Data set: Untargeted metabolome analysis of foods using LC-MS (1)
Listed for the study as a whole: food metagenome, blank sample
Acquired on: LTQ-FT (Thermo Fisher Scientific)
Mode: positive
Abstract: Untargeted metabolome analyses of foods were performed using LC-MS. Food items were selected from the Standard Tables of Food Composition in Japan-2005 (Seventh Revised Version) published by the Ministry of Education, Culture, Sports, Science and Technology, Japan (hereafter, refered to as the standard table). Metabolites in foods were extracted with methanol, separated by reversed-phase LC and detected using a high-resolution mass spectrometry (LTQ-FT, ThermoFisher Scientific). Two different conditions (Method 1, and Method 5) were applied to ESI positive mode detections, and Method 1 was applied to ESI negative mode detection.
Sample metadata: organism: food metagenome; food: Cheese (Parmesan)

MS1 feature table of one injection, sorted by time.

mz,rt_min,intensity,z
1055.442,46.28,8.4e5,-
1015.730,46.28,8.4e5,-
1015.528,46.28,7.1e5,-
896.529,46.28,3.8e5,1
923.262,46.28,3.6e5,-
960.509,46.28,3.5e5,-
613.817,46.28,3.2e5,-
846.608,46.28,3.2e5,-
819.597,46.28,2.8e5,-
987.361,46.28,2.8e5,-
923.511,46.28,2.7e5,-
1037.290,46.31,1.3e6,1
1055.014,46.31,1.2e6,-
327.996,46.31,7.6e5,-
1037.792,46.31,6.9e5,-
1036.790,46.31,5.6e5,-
1015.930,46.31,5.1e5,-
1016.130,46.31,4.4e5,-
448.766,46.31,3.3e5,-
1036.148,46.31,3.1e5,-
846.441,46.31,3.0e5,-
1209.005,46.31,3.0e5,-
983.505,46.34,1.1e6,1
491.977,46.34,1.0e6,-
677.567,46.34,9.3e5,-
491.874,46.34,9.2e5,-
327.929,46.34,9.0e5,-
846.458,46.34,8.2e5,1
1145.398,46.34,8.1e5,-
916.117,46.34,7.6e5,-
492.075,46.34,7.5e5,-
915.917,46.34,7.1e5,-
677.368,46.34,7.0e5,-
720.791,46.34,6.9e5,-
1216.426,46.34,5.7e5,2
328.063,46.34,5.7e5,-
822.802,46.34,5.7e5,3
763.764,46.34,5.6e5,-
327.863,46.34,5.5e5,-
491.773,46.34,5.4e5,-
